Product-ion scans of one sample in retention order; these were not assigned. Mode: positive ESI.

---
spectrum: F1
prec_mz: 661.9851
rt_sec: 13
mzs: [96.9220,112.8965,150.0113,191.0365,191.0715,196.8583,216.9216,395.8611,403.0064,659.9908]
intensities: [479,434,217,448,255,241,510,334,393,999]

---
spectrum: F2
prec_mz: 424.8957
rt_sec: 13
mzs: [112.8947,114.8925,191.0381,238.8575,288.7720,308.9877,323.0180,381.0262,382.0113,390.9784]
intensities: [84,146,101,84,79,84,190,999,77,108]

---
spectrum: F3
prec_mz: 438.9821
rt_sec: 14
mzs: [80.9482,191.0398,196.8649,198.8608,206.8907,254.8245,258.8145,381.0226,403.0070,404.0074]
intensities: [81,39,43,45,57,63,54,111,999,103]

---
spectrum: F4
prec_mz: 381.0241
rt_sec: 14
mzs: [80.9470,82.9450,196.8658,198.8626,199.9882,203.0530,207.0137,255.0279,323.0190,381.0240]
intensities: [105,150,78,78,131,999,70,65,73,708]

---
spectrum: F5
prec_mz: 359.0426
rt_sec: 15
mzs: [199.9898,204.0210,255.0355,269.0466,270.0467,271.0601,287.0587,301.0365,315.0501,359.0441]
intensities: [31,28,57,193,28,26,19,86,35,999]

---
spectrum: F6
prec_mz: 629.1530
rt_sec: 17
mzs: [204.0227,279.0563,315.0813,316.0859,337.0613,338.0644,339.0659,629.1501]
intensities: [28,21,108,23,999,202,26,65]

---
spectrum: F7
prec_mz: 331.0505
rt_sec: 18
mzs: [165.0433,181.0634,203.0489,225.0579,243.0671,261.0756,287.0562,305.0681,306.0660,331.0510]
intensities: [49,54,130,81,174,44,307,191,69,999]

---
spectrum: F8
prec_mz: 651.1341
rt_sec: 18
mzs: [203.0511,219.0235,269.0461,315.0789,316.0844,359.0428,360.0449,403.0112,438.9829,651.1364]
intensities: [57,27,35,999,139,606,130,59,33,344]

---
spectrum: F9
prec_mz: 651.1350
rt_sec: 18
mzs: [315.0804,316.0833,317.0765,337.0566,359.0428,360.0414,381.0226,403.0012,438.9840,651.1349]
intensities: [999,161,39,57,736,51,46,119,40,269]

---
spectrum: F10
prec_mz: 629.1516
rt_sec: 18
mzs: [315.0781,316.0767,337.0606,338.0652,629.1558]
intensities: [181,42,999,130,90]

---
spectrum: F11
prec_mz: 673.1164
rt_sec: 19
mzs: [315.0790,316.0801,337.0589,359.0473,381.0266,382.0243,396.9965,418.9809,628.0057,673.1158]
intensities: [527,75,536,89,426,59,73,77,53,999]

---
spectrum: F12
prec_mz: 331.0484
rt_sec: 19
mzs: [179.0489,190.0801,195.0399,225.0534,243.0662,269.0434,287.0516,305.0619,329.0955,331.0514]
intensities: [50,52,54,147,170,128,198,98,52,999]

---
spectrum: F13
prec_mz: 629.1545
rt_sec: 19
mzs: [279.0594,315.0789,337.0609,338.0660,339.0636,412.9643,629.1501]
intensities: [21,154,999,103,27,25,73]

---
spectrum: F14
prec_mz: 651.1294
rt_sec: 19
mzs: [269.0479,315.0776,316.0816,317.0888,357.0283,359.0418,360.0409,396.9908,403.0081,651.1295]
intensities: [39,999,98,46,30,567,100,30,48,251]

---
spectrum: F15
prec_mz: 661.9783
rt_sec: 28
mzs: [315.0820,325.2148,343.0432,479.0170,621.8974,622.0270,652.0187,659.7051,659.8982,659.9860]
intensities: [385,93,136,100,76,329,96,90,76,999]

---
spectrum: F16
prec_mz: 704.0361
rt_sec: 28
mzs: [203.0523,297.8417,431.9274,432.9859,579.8818,594.9844,641.0052,643.9466,644.0039,645.0206]
intensities: [57,57,69,104,87,58,67,124,999,272]

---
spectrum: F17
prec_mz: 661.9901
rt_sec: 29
mzs: [315.0681,337.0658,375.0023,433.8258,474.0246,494.9615,497.3444,622.0187,636.3514,659.9854]
intensities: [80,49,69,56,58,56,67,167,60,999]

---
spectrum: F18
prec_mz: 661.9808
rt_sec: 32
mzs: [135.0011,191.0372,315.0723,379.0477,396.7562,428.8157,566.1177,577.0967,622.0230,659.9831]
intensities: [136,110,106,129,120,120,110,113,236,999]

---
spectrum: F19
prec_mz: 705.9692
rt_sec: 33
mzs: [80.9464,315.0845,337.0571,488.9254,603.0508,612.9133,644.0134,644.2132,645.0077,646.0124]
intensities: [48,54,61,45,54,55,999,51,106,67]

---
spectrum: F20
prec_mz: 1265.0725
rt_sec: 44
mzs: [186.9989,643.8998,644.0070,645.0142,662.0182,925.2901,1056.6659,1142.9202,1148.6593,1184.6749]
intensities: [72,173,999,152,62,75,57,77,75,65]

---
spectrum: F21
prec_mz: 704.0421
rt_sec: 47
mzs: [529.9026,614.0247,644.0092,645.0187]
intensities: [21,22,999,107]

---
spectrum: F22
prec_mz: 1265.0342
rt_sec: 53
mzs: [561.7674,644.0080,645.0140,782.7819,862.7521,880.6179,1020.6179,1042.7761,1134.4698,1188.0658]
intensities: [108,999,199,55,129,82,105,61,64,70]

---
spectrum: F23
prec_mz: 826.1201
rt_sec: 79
mzs: [188.0696,205.0978,206.0990,605.9834,620.3585,622.0308,623.0245,624.0416,644.0004,668.7732]
intensities: [188,300,96,60,90,999,172,99,92,75]

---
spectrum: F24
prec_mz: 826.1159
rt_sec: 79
mzs: [188.0674,205.0983,206.0972,249.0518,251.0679,621.9727,622.0295,623.0317,644.0015,708.9663]
intensities: [126,305,84,47,36,36,999,153,49,38]

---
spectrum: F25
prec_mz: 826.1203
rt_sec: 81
mzs: [188.0707,205.0987,224.9582,249.0603,510.0219,622.0287,623.0235,644.0161,646.0201,706.9886]
intensities: [239,285,41,65,38,999,64,62,38,43]

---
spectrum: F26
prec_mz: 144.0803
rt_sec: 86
mzs: [84.9566,90.0481,98.9868,101.9795,144.0812]
intensities: [108,37,84,95,999]

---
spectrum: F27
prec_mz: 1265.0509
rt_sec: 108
mzs: [158.8850,641.2170,644.0090,644.5535,645.0059,646.0264,733.0231,818.6782,1078.4468,1195.1053]
intensities: [74,93,999,78,292,81,71,105,158,81]

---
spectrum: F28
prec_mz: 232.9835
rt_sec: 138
mzs: [153.0298,163.0822,169.0203,232.9847]
intensities: [231,70,95,999]

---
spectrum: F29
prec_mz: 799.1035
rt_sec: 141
mzs: [80.9489,180.0997,361.0062,396.9847,602.8204,618.7869,636.4069,644.0126,728.7323,741.8630]
intensities: [111,77,89,163,101,83,114,999,92,86]

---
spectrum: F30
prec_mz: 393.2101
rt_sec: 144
mzs: [85.0999,86.0953,101.0330,135.0048,214.9148,318.8764,354.9278,359.0119,360.0352,393.2076]
intensities: [131,95,95,129,103,100,89,103,84,999]

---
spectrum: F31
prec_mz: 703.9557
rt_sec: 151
mzs: [97.0291,144.0680,186.0724,204.0821,274.0979,292.1044,644.0114,645.0071,646.0220,667.8712]
intensities: [28,35,28,47,124,58,999,145,53,49]

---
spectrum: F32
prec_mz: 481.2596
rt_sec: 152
mzs: [181.0759,288.9001,298.1944,320.0840,326.8770,364.8289,392.9257,420.1976,465.3334,481.2609]
intensities: [57,64,59,68,77,66,61,81,105,999]

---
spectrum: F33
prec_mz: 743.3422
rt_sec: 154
mzs: [319.1439,337.1460,425.9712,524.8867,644.0023,680.8459,689.2969,698.6439,737.9902,743.3484]
intensities: [247,322,266,278,253,360,278,310,379,999]

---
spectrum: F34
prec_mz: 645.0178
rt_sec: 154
mzs: [239.2127,330.9783,336.9413,398.9093,399.1716,410.9118,438.0421,452.8476,567.4978,584.9350]
intensities: [615,788,596,730,442,557,634,615,999,634]

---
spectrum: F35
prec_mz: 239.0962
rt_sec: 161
mzs: [147.0801,166.0558,179.0702,180.0702,193.0840,194.0855,221.0813,222.0769]
intensities: [37,55,873,63,999,91,158,29]

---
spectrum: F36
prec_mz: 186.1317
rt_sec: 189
mzs: [76.0296,84.9651,93.0351,127.0932,144.9915,163.0032,163.0550,163.1155,181.1243,186.1297]
intensities: [119,106,97,85,232,97,103,999,298,128]

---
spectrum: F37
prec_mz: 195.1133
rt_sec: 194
mzs: [125.0342,134.9620,135.0461,138.9531,170.9716,171.9826,179.1442,190.9891,195.1155]
intensities: [110,106,110,82,120,89,161,55,999]

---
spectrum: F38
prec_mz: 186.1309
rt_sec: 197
mzs: [75.0248,79.0213,121.0673,126.9439,127.0923,145.1044,163.1162,164.1002,164.1135,181.1233]
intensities: [71,132,132,65,459,104,999,65,93,452]

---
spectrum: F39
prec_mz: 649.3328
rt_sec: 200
mzs: [131.0907,135.0038,156.0992,173.1297,215.1427,219.1331,220.1370,514.7147,522.7830,606.3458]
intensities: [47,32,100,57,35,999,141,33,40,48]

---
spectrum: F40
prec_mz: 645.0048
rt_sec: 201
mzs: [156.1000,173.1268,219.1293,344.9876,363.1444,449.2339,503.4003,525.1767,583.3259,645.0099]
intensities: [521,230,660,186,172,186,225,206,182,999]

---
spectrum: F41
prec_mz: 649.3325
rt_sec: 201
mzs: [156.1015,219.1334,298.9186,299.2682,316.8617,442.9906,549.9910,605.9746,646.0278,649.3380]
intensities: [72,999,74,64,101,82,69,77,88,151]

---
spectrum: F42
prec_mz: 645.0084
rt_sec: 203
mzs: [102.0648,142.9363,156.1038,219.1317,433.3199,456.8654,507.8395,531.0098,548.2021,645.0043]
intensities: [457,355,299,280,299,280,299,290,299,999]

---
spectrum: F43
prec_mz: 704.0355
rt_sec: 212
mzs: [83.0201,192.1374,329.1703,458.8725,527.4186,644.0087,645.0097,646.0278,646.9560,674.2542]
intensities: [56,59,52,53,53,999,346,61,53,94]

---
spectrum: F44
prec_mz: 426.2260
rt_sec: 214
mzs: [124.0380,125.0425,199.1469,221.0274,240.1881,285.1885,288.9349,343.8907,371.1461,375.1849]
intensities: [999,110,117,175,110,136,162,110,97,140]

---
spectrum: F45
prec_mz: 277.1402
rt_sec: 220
mzs: [201.0447,215.0660,217.0334,219.1027,232.0351,261.1820,275.2754,277.1380]
intensities: [89,80,101,82,94,58,53,999]

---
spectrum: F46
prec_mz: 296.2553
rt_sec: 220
mzs: [113.0970,126.1024,177.0405,194.1211,250.1827,252.9487,296.2554]
intensities: [73,110,75,62,73,57,999]

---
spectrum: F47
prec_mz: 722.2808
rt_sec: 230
mzs: [299.1385,310.1423,406.1443,418.1477,419.1463,420.1576,495.0988,660.3414,704.2792,705.2843]
intensities: [999,114,163,836,128,125,114,125,472,154]

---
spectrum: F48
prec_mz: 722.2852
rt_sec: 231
mzs: [287.1341,299.0852,299.1364,418.1460,419.1593,420.1533,436.1645,689.9358,704.2643,705.2733]
intensities: [102,139,999,500,107,99,120,110,222,192]

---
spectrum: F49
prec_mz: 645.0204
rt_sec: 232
mzs: [421.1102,421.7255,440.8121,442.8629,449.2615,541.1056,575.1904,581.3423,602.9554,622.0193]
intensities: [749,791,999,541,666,562,666,708,646,583]

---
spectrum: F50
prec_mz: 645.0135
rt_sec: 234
mzs: [144.9615,240.0860,394.9131,409.0119,453.1742,544.7606,565.7824,624.1714,643.3665,645.0103]
intensities: [480,440,453,533,466,453,413,413,466,999]

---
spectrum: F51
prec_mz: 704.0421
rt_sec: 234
mzs: [281.8487,302.8303,359.0392,486.9977,612.9115,640.9391,643.8517,644.0154,645.0172,702.2264]
intensities: [102,79,79,77,113,82,77,999,207,123]

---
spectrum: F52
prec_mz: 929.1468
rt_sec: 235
mzs: [174.9518,308.1247,309.1281,326.1353,564.8295,584.3676,644.0113,646.0104,734.8900,891.0978]
intensities: [102,814,155,161,124,105,999,102,164,111]

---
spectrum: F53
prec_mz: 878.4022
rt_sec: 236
mzs: [308.1260,309.1229,310.1272,326.1410,593.2619,594.2588,594.2974,711.0820,816.8344,820.8571]
intensities: [999,160,84,217,307,102,147,76,100,70]

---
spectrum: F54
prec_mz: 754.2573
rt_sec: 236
mzs: [286.1278,299.1385,317.1014,329.0885,438.1080,450.1119,468.1316,584.2592,585.2684,586.2675]
intensities: [153,938,194,102,116,249,140,999,244,105]

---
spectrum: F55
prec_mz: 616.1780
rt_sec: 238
mzs: [228.9105,248.8712,259.9869,269.9325,331.9461,475.9988,476.9319,540.0083,558.0303,616.1830]
intensities: [458,541,420,635,523,383,420,999,448,551]

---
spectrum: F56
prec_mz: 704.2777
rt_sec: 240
mzs: [80.9469,120.9874,300.1422,303.2315,419.1481,531.1428,642.9056,644.0128,645.0022,704.2787]
intensities: [122,86,80,86,244,101,88,999,174,114]

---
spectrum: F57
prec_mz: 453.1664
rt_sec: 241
mzs: [80.9494,193.9927,230.1868,306.9142,324.8936,344.0777,387.0551,393.2068,407.1993,453.1685]
intensities: [100,82,73,88,82,109,109,129,88,999]

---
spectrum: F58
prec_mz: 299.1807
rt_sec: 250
mzs: [77.0049,184.8814,205.8848,230.8676,253.1539,282.2748,299.1817]
intensities: [57,44,67,48,32,85,999]

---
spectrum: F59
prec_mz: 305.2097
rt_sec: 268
mzs: [82.9438,203.9419,247.9026,305.2081]
intensities: [78,85,58,999]

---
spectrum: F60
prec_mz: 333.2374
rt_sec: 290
mzs: [211.1645,240.2695,271.0688,288.1997,308.8979,310.8977,311.9229,313.2500,321.2073,333.2410]
intensities: [53,201,105,127,136,99,90,87,71,999]

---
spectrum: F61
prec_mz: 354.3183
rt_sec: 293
mzs: [83.0217,97.0526,178.0950,295.2810,313.2863,331.2989,332.3010,337.2574,339.2737,354.3196]
intensities: [103,98,117,247,489,999,113,172,98,362]

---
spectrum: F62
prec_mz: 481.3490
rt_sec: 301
mzs: [135.0765,167.1025,207.1440,299.2317,318.2561,339.2492,419.3364,479.3257,479.3641,481.3508]
intensities: [120,103,152,120,110,197,110,120,113,999]

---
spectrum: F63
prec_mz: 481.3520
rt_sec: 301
mzs: [117.0720,189.1307,261.1250,261.1854,327.0010,339.2540,347.2488,389.8023,450.9415,481.3499]
intensities: [91,91,93,99,93,104,106,101,114,999]

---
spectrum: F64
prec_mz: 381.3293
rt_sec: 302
mzs: [80.9468,134.1063,166.0699,177.0153,218.9676,363.3127,368.7878,379.2856,381.3302]
intensities: [73,89,66,58,71,123,84,71,999]

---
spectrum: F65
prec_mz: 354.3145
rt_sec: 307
mzs: [81.0674,95.0145,97.1028,113.0772,149.1003,173.1301,313.2894,331.3023,332.3009,335.3089]
intensities: [117,117,167,234,106,125,491,999,167,191]

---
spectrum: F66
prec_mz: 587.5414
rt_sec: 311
mzs: [196.8639,269.2207,271.2235,285.8182,299.1315,451.3152,487.1462,549.3170,558.0039,584.5408]
intensities: [822,744,705,647,999,842,940,666,666,666]

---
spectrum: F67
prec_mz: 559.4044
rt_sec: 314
mzs: [153.1638,181.0195,193.1894,361.2244,402.2688,514.2607,541.3864,543.4124,557.3762,559.3970]
intensities: [85,70,89,77,70,75,122,75,288,999]

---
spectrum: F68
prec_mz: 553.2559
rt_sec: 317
mzs: [187.9906,216.9241,299.1255,376.3144,423.3054,453.3707,509.3068,550.6219,551.6124,553.2523]
intensities: [113,128,172,110,134,134,155,547,232,999]

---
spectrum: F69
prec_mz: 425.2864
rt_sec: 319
mzs: [97.1004,137.1304,180.1893,287.9738,314.2229,332.3005,387.3281,388.3299,405.3413,425.2873]
intensities: [85,150,104,107,90,90,90,85,158,999]

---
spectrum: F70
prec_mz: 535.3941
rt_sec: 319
mzs: [162.1349,234.0836,235.2416,283.1782,339.2563,391.0044,435.2988,499.3753,533.3776,535.3967]
intensities: [158,133,135,133,226,144,215,133,245,999]

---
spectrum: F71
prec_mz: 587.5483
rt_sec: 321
mzs: [252.7938,305.0764,372.1533,485.2554,542.2990,545.3275,555.3711,584.3983,585.4249,587.5535]
intensities: [56,42,52,52,51,52,51,69,55,999]

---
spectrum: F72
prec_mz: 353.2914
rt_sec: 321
mzs: [97.0477,101.0433,113.0769,149.0996,192.0770,295.2784,313.2868,314.2914,331.3065,332.3112]
intensities: [108,167,136,113,108,128,257,182,999,272]

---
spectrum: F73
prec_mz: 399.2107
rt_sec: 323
mzs: [107.0869,156.1372,191.0014,312.1048,357.1747,381.1852,382.1525,397.1598,397.3663,399.2087]
intensities: [73,71,63,56,59,73,58,77,61,999]

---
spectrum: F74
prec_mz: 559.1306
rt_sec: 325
mzs: [267.1207,281.1731,282.0438,299.0543,301.2099,339.2534,357.0603,373.1046,557.3850,559.1299]
intensities: [42,68,38,32,82,51,36,89,83,999]

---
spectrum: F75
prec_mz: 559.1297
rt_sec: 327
mzs: [170.0154,188.1554,281.1698,301.2111,339.2473,346.6649,357.0713,519.2552,557.3844,559.1290]
intensities: [56,58,78,110,51,60,60,57,144,999]

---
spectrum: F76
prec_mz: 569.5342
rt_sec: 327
mzs: [97.1025,282.2753,283.2826,300.3043,327.3482,531.4776,535.3379,551.5126,566.5688,569.5345]
intensities: [103,126,84,111,96,117,109,119,278,999]

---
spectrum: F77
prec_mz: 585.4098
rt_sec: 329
mzs: [129.0535,248.1735,253.2192,299.1378,361.2318,362.2312,408.6898,505.2081,573.2733,585.4120]
intensities: [115,93,90,137,999,125,90,85,98,650]

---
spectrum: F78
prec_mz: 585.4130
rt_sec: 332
mzs: [90.9733,287.1669,305.1616,361.2332,362.2357,392.0683,442.8498,581.8340,583.4155,585.4084]
intensities: [144,203,160,578,281,156,230,156,164,999]

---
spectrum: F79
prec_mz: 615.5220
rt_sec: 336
mzs: [155.1441,299.2580,300.2578,342.8644,365.2626,462.2117,522.0139,561.3506,577.3163,615.5214]
intensities: [248,999,227,248,234,227,269,234,234,490]

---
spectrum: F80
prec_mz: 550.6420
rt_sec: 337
mzs: [80.9409,123.1186,140.0668,299.3441,309.1301,377.2216,430.7692,467.2667,485.1870,494.0182]
intensities: [559,660,508,999,627,728,576,576,829,525]

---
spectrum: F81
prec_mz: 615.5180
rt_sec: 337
mzs: [165.1308,191.0250,229.9284,261.1108,261.2145,295.1259,337.2404,339.2504,570.3147,613.4496]
intensities: [352,303,303,328,295,328,352,410,352,999]

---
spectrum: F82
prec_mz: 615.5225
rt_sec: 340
mzs: [151.1528,281.2520,282.2506,299.2580,310.1251,385.2079,387.1799,461.9599,612.3401,613.4557]
intensities: [470,552,411,740,435,470,411,470,564,999]

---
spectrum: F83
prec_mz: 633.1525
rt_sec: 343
mzs: [199.0235,267.0050,297.0833,355.0788,357.0664,371.0956,373.0953,431.0945,615.5088,633.1490]
intensities: [29,35,32,34,82,32,69,31,31,999]

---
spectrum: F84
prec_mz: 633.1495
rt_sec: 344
mzs: [226.0618,281.0535,341.0194,355.0715,356.0696,357.0717,371.1019,372.0979,373.0979,633.1510]
intensities: [21,29,22,39,41,36,30,35,46,999]

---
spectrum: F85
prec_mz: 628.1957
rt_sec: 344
mzs: [223.0627,266.9956,285.0077,299.0624,355.0697,356.0672,371.1013,372.1012,373.1008,429.0899]
intensities: [845,239,269,252,999,293,999,510,288,286]

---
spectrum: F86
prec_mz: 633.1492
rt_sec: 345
mzs: [223.0615,331.1064,355.0685,357.0697,371.1037,372.0961,373.0998,374.1044,631.4648,633.1498]
intensities: [28,27,40,51,29,22,55,34,29,999]

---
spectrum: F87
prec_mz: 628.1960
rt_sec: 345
mzs: [223.0646,285.0046,331.1025,343.1005,355.0692,357.0649,359.0279,371.1009,372.1014,373.1006]
intensities: [416,282,403,242,959,531,372,999,462,360]

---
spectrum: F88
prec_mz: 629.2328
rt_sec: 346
mzs: [285.0099,331.1031,332.1043,343.1012,344.1070,355.0610,356.0759,371.0990,372.0909,629.2387]
intensities: [50,999,217,420,79,80,60,74,41,548]

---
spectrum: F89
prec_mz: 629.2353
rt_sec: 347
mzs: [183.0565,331.1017,332.1060,333.1082,343.1033,344.1051,356.0646,371.1055,445.1136,629.2354]
intensities: [29,999,147,67,347,105,42,30,34,579]

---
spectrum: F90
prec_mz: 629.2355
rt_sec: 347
mzs: [249.8933,281.0493,313.0959,331.1026,332.1031,343.1011,344.1065,356.0793,371.0974,629.2374]
intensities: [42,44,44,999,254,358,63,55,38,470]

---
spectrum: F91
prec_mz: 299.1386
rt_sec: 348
mzs: [171.1088,211.1195,225.1013,226.1114,239.1119,246.3114,257.1340,271.1453,284.1114,299.1369]
intensities: [85,46,133,46,50,46,49,82,49,999]

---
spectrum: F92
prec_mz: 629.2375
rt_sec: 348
mzs: [185.0771,261.1722,281.0535,331.1006,343.1017,585.1733,627.3436,627.4099,627.6212,629.2379]
intensities: [53,47,47,999,271,55,57,65,53,387]

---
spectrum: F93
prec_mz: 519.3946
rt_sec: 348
mzs: [162.9031,226.8953,239.1604,240.1577,303.2283,399.8133,503.3986,517.2752,517.3863,519.4014]
intensities: [208,123,999,152,362,128,173,139,195,988]

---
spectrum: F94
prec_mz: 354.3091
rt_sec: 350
mzs: [99.0610,113.0797,129.0739,147.0822,258.8600,295.2717,313.2888,314.2962,331.3039,332.3065]
intensities: [121,109,75,186,79,121,214,82,999,338]

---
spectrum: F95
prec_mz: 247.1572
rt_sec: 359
mzs: [107.9656,124.0323,124.0855,125.0906,141.9795,165.1158,189.1111,219.1185,247.1566]
intensities: [44,36,999,122,41,117,40,41,31]

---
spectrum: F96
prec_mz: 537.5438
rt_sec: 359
mzs: [216.9290,281.2857,282.2771,284.2890,299.3040,300.3087,329.0962,451.2393,521.4755,535.3134]
intensities: [153,277,999,160,400,211,133,133,179,143]

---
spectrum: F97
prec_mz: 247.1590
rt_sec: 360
mzs: [124.0869,125.0849,148.0874,155.9801,165.1173,167.1223,189.1067,193.1217,229.1366,235.8954]
intensities: [999,114,58,57,43,54,65,55,57,43]

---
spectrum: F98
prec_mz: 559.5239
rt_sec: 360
mzs: [147.0741,161.1327,266.8586,267.8972,285.0634,291.9688,296.0725,500.3862,557.4180,559.5178]
intensities: [116,139,116,102,180,126,102,143,122,999]

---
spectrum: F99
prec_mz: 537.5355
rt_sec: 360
mzs: [281.2906,282.2761,283.2791,299.3070,363.7877,471.7994,476.1732,489.7970,504.4555,537.5394]
intensities: [707,999,269,553,93,93,86,93,88,759]

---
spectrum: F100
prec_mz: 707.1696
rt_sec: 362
mzs: [295.1104,357.0616,373.0991,432.0818,594.7768,644.0123,645.0084,675.4274,685.8956,707.1668]
intensities: [46,146,82,50,50,48,46,103,50,999]

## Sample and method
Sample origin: Homo sapiens
MS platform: maXis
Project: DrugMetabolism
